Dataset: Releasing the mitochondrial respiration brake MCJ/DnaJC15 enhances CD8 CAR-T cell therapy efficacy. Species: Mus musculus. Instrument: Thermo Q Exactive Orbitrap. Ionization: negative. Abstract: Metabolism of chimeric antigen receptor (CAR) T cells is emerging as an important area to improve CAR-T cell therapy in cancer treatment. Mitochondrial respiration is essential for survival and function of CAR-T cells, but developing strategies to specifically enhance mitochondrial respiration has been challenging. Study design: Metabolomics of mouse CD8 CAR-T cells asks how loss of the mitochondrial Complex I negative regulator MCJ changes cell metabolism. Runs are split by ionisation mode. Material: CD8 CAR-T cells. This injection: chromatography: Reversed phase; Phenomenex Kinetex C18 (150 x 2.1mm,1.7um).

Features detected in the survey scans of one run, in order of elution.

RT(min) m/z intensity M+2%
1.98 307.195 3.5e5 -
1.98 145.051 2.8e5 -
1.98 311.186 1.7e5 -
1.98 503.250 1.6e5 -
1.98 279.124 1.3e5 -
1.98 259.191 1.1e5 -
1.98 464.315 9.7e4 -
1.98 329.233 5.5e5 -
1.98 587.307 3.8e5 -
1.98 643.334 3.3e5 -
1.98 695.397 1.8e5 -
1.98 489.270 1.5e5 -
1.98 452.278 1.4e5 -
1.98 691.402 1.2e5 -
1.98 559.313 1.2e5 -
1.98 907.536 1.1e5 -
1.98 369.192 1.1e5 -
1.99 129.092 5.6e5 -
1.99 624.352 4.5e5 -
1.99 277.145 4.0e5 -
1.99 664.347 2.6e5 -
1.99 329.197 2.3e5 -
1.99 457.245 1.4e5 -
1.99 562.315 1.2e5 -
1.99 331.213 1.1e5 -
1.99 405.250 9.3e4 -
1.99 299.186 5.3e5 -
1.99 353.215 2.0e5 -
1.99 207.103 1.7e5 -
1.99 139.040 1.1e5 -
1.99 359.244 1.1e5 -
2.00 271.192 5.6e5 -
2.00 608.321 5.4e5 -
2.00 337.206 4.3e5 -
2.00 231.124 3.4e5 -
2.00 381.232 3.3e5 -
2.00 255.160 3.2e5 -
2.00 359.207 3.0e5 -
2.00 424.343 2.5e5 -
2.00 217.108 2.5e5 -
